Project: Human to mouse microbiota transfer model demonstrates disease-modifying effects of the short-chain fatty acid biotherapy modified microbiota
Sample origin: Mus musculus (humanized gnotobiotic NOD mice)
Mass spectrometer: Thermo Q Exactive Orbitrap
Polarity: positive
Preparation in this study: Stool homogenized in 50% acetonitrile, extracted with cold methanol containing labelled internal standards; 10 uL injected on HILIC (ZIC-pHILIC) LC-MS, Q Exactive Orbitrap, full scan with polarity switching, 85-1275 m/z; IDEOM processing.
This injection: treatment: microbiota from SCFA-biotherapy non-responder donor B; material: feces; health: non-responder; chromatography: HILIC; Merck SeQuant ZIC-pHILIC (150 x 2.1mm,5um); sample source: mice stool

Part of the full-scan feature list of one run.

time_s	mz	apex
511	192.089	1.1e7
512	238.072	1.4e7
512	184.097	5.9e6
513	234.099	2.7e7
514	243.087	6.0e6
515	319.129	1.5e7
516	116.071	5.3e7
516	248.114	2.5e7
516	375.192	1.3e7
518	190.050	1.4e7
518	194.082	8.5e6
519	264.134	8.6e6
519	231.106	8.1e6
521	230.103	7.6e7
521	256.118	1.1e7
521	204.124	1.0e7
521	144.066	5.9e6
523	160.134	9.7e6
523	242.114	8.5e6
527	229.119	2.6e7
527	360.165	6.6e6
527	126.055	6.4e6
527	274.129	5.5e6
528	238.108	9.5e6
529	172.097	2.0e7
529	280.129	7.0e6
530	236.092	9.0e6
531	222.116	3.8e7
532	285.157	1.1e7
534	306.145	9.1e6
534	224.129	6.9e6
534	130.159	6.2e6
535	208.097	6.7e6
535	227.140	5.9e6
536	257.113	2.0e7
537	197.104	4.4e7
538	256.130	7.2e6
540	269.113	2.6e7
541	384.177	8.8e6
543	269.125	7.6e6
544	231.134	9.9e6
545	308.197	7.0e6
546	174.077	1.9e7
546	230.150	8.0e6
546	265.102	7.4e6
548	264.098	5.4e7
548	297.145	1.7e7
548	246.088	1.2e7
548	236.078	6.6e6
550	180.102	2.4e8
550	171.077	7.8e6
551	258.145	1.6e7
552	296.113	6.7e6
553	197.093	6.2e6
555	231.085	1.2e7
555	326.123	8.5e6
556	238.119	2.4e7
556	373.234	6.4e6
558	136.062	1.0e7
558	271.129	1.6e7
559	154.087	6.0e6
560	268.118	1.7e7
560	240.098	1.3e7
561	137.046	9.5e6
561	176.092	9.4e6
564	156.066	6.9e6
565	242.103	1.5e7
566	273.145	2.7e7
566	182.082	1.7e7
567	146.081	1.8e7
567	291.108	7.1e6
567	324.144	6.7e6
568	342.155	1.3e7
569	325.151	8.0e6
569	214.108	1.5e7
569	216.135	9.4e6
572	258.109	2.7e7
572	146.118	2.2e7
572	215.103	1.5e7
572	213.124	6.4e6
573	314.122	7.6e6
573	114.066	5.6e6
574	166.073	2.8e7
574	281.150	1.0e7
577	292.140	7.0e6
578	206.103	2.7e7
578	141.066	2.1e7
579	144.102	4.6e7
579	256.082	2.6e7
579	200.104	1.5e7
582	258.134	9.2e6
586	271.141	8.0e7
587	270.134	7.2e6
588	190.108	1.4e7
588	174.113	1.4e7
589	143.082	7.5e6
593	305.171	6.8e6
594	166.087	1.2e8
594	158.093	6.3e6
595	120.081	3.2e7
595	176.114	1.6e7
595	287.124	1.5e7
595	294.155	1.4e7
596	286.128	1.2e7
596	217.119	1.1e7
598	186.088	1.5e7
598	255.134	4.7e7
598	233.150	1.4e7
598	309.181	5.9e6
599	237.124	1.8e7
600	267.134	2.8e7
601	200.092	2.3e7
601	245.113	5.7e6
604	226.039	1.0e7
605	209.012	9.2e6
606	334.093	1.1e7
608	259.129	2.4e7
608	184.097	1.6e7
610	260.149	6.2e6
611	296.134	1.3e7
612	137.046	1.9e7
613	226.108	1.2e7
614	275.197	5.1e7
614	198.088	2.3e7
614	230.114	2.1e7
614	194.082	8.1e6
614	228.098	6.9e6
615	112.051	1.3e7
616	196.097	1.4e7
617	276.200	7.9e6
617	296.150	1.5e7
617	223.072	9.7e6
618	272.113	2.6e7
620	255.146	1.1e7
620	244.118	1.1e7
621	174.022	3.2e7
621	239.113	6.2e6
623	299.124	1.9e7
627	140.071	2.5e7
627	160.074	9.6e6
628	260.161	8.0e6
630	132.102	8.6e7
630	139.119	2.3e7
630	285.108	9.1e6
631	315.167	2.4e7
631	366.166	1.5e7
633	254.114	7.9e7
633	342.139	1.5e7
633	228.051	1.4e7
634	322.140	6.7e6
635	186.077	5.3e7
635	449.232	6.3e6
636	168.066	2.5e7
636	268.118	8.2e6
637	141.066	2.9e8
637	123.055	5.5e7
637	261.095	1.9e7
638	262.129	1.0e7
638	343.162	9.6e6
638	308.135	6.8e6
639	378.177	9.0e6
642	204.087	9.2e6
644	162.076	5.8e6
644	186.113	5.7e6
645	144.066	7.6e6
645	220.108	6.6e6
646	182.082	6.6e7
646	254.139	6.7e6
647	192.139	8.5e6
647	208.045	5.9e6
648	230.043	9.7e7
648	290.124	1.2e7
649	437.096	2.1e7
650	208.061	8.5e8
650	162.055	1.6e8
650	190.050	4.5e7
650	137.046	4.4e7
650	360.165	1.6e7
651	130.087	3.8e7
651	269.088	2.8e7
651	274.140	2.4e7
651	288.144	5.8e6
652	301.090	1.1e7
652	291.070	8.4e6
653	196.109	1.1e7
654	217.119	7.1e6
656	218.103	1.3e7
657	307.141	4.6e7
657	250.129	1.0e7
657	339.155	6.5e6
658	301.152	1.6e7
658	258.109	8.1e6
659	198.077	1.8e7
660	399.176	1.0e7
660	243.123	6.8e6
661	139.119	1.1e7
661	216.087	8.8e6
662	132.102	3.8e7
663	150.078	2.0e7
665	174.124	1.9e7
666	161.092	1.5e7
666	236.092	1.2e7
668	176.092	6.7e6
669	173.093	1.3e7
670	139.051	8.7e6
671	289.140	1.8e8
671	118.086	8.6e7
671	184.072	2.0e7
672	311.122	5.4e7
673	202.108	5.9e6
675	160.097	1.0e7
675	128.071	8.2e6
675	144.102	6.3e6
676	219.134	1.1e7
677	154.050	1.5e7
677	160.061	1.2e7
677	260.113	1.6e7
680	228.087	8.6e6
681	212.093	6.7e7
681	150.059	4.3e7
681	302.136	1.6e7
681	277.090	1.4e7
681	133.032	8.2e6
682	170.082	5.9e7
683	261.181	2.4e7
683	280.140	1.5e7
685	174.113	1.8e7
686	157.061	7.4e7
687	111.044	6.3e6
688	236.150	1.8e7
690	327.168	1.5e7
690	268.104	6.0e6
692	174.077	8.7e6
692	276.144	7.3e6
693	188.092	2.3e7
694	186.113	2.7e7
694	187.108	1.4e7
694	205.098	9.1e6
694	275.096	7.3e6
695	175.072	8.1e6
696	314.085	2.3e7
696	290.124	2.2e7
696	345.178	1.2e7
697	258.182	3.4e7
697	204.135	1.4e7
697	218.129	8.2e6
697	130.050	9.9e6
698	189.124	1.7e8
698	162.113	2.0e7
699	222.098	6.0e6
700	229.069	1.7e7
700	200.104	1.0e7
700	189.076	1.0e7
702	251.103	6.8e6
704	330.116	7.2e6
707	288.108	2.3e7
707	259.141	9.4e6
708	276.156	6.1e7
709	341.207	1.0e7
710	247.129	6.4e6
711	260.125	7.1e6
713	288.204	1.3e7
713	244.093	6.3e6
714	132.113	4.4e7
714	230.139	5.7e6
716	310.150	8.2e6
717	198.088	6.6e6
720	274.093	5.6e7
720	292.103	6.1e6
720	211.072	5.5e6
721	230.103	1.8e7
721	232.119	8.5e6
724	184.061	6.3e7
724	175.108	8.3e6
725	242.103	2.2e7
726	330.155	1.2e7
726	260.197	8.5e6
728	303.119	9.6e6
729	318.131	6.9e6
730	239.140	1.6e7
730	172.109	9.3e6
730	246.109	6.2e6
731	278.124	1.5e7
731	224.113	6.0e6
733	130.087	6.3e7
733	296.099	1.6e7
733	406.102	8.1e6
737	335.161	1.7e7
737	190.108	1.1e7
738	204.124	7.4e6
739	360.165	6.1e6
740	275.124	9.2e6
743	118.086	4.5e7
743	288.191	9.5e6
743	124.100	9.1e6
746	189.124	2.4e7
746	202.071	1.0e7
747	218.114	3.4e7
748	216.124	5.7e6
748	258.134	1.4e7
748	240.123	1.3e7
748	232.130	8.9e6
749	231.118	5.7e6
749	343.163	5.5e6
750	182.093	2.2e7
750	180.102	1.5e7
750	202.083	9.0e6
752	146.118	9.4e7
752	294.119	2.1e7
753	230.114	6.3e7
753	270.097	2.2e7
754	258.097	1.5e7
755	305.135	7.6e7
755	327.117	5.9e7
757	316.101	8.3e6
757	162.113	5.3e7
757	196.097	1.6e7
757	302.136	6.5e6
757	116.078	6.2e6
758	218.103	1.4e7
758	116.062	6.7e6
760	116.071	6.9e8
760	122.085	3.2e7
760	170.093	1.1e7
760	178.108	7.8e6
761	428.142	1.2e7
762	254.103	3.6e7
762	361.172	2.3e7
762	286.128	2.1e7
762	273.145	1.3e7
763	472.281	7.7e6
765	310.150	7.3e6
766	156.077	1.9e7
767	174.077	1.8e7
767	158.093	1.5e7
767	124.039	7.2e6
767	220.118	1.5e7
768	190.144	1.0e7
768	180.087	6.8e6
769	256.082	3.6e7
770	272.113	4.2e7
770	267.098	5.6e6
772	164.092	2.9e7
774	199.083	7.9e6
774	269.113	5.8e6
775	128.954	1.4e7
775	192.087	7.0e6
775	286.091	6.3e6
777	160.133	1.3e9
777	264.108	1.0e7
777	206.103	1.1e7
777	328.118	9.0e6
777	492.169	8.8e6
778	277.090	1.2e7
778	160.115	5.5e6
779	160.122	1.1e7
779	160.156	7.0e6
779	160.109	6.8e6
779	470.188	5.7e6
780	146.118	1.0e8
780	204.087	1.2e7
780	160.147	1.0e7
781	134.081	1.6e7
781	364.199	7.0e6
782	182.082	3.2e7
782	205.082	1.1e7
784	146.081	2.5e7
787	308.135	9.6e6
787	260.149	5.7e6
787	276.120	3.5e7
788	281.150	1.0e7
791	166.054	1.0e7
793	274.188	9.2e6
795	347.095	6.8e6
796	175.108	7.6e6
796	258.110	7.5e6
797	287.124	9.9e6
797	290.136	9.4e6
798	320.146	1.2e7
799	176.092	7.5e7
800	315.155	1.2e7
801	337.137	1.0e7
802	246.182	8.4e6
802	246.109	7.6e6
803	162.113	9.0e6
803	262.140	8.4e6
804	259.129	1.6e7
804	248.113	1.2e7
804	342.140	5.7e6
805	319.100	7.2e6
808	240.087	5.7e7
808	442.271	3.9e7
808	260.124	2.7e7
808	370.198	6.0e6
811	258.098	2.1e7
811	228.098	6.3e6
815	277.140	1.7e7
815	286.141	1.3e7
815	304.151	5.6e6
816	364.148	1.8e7
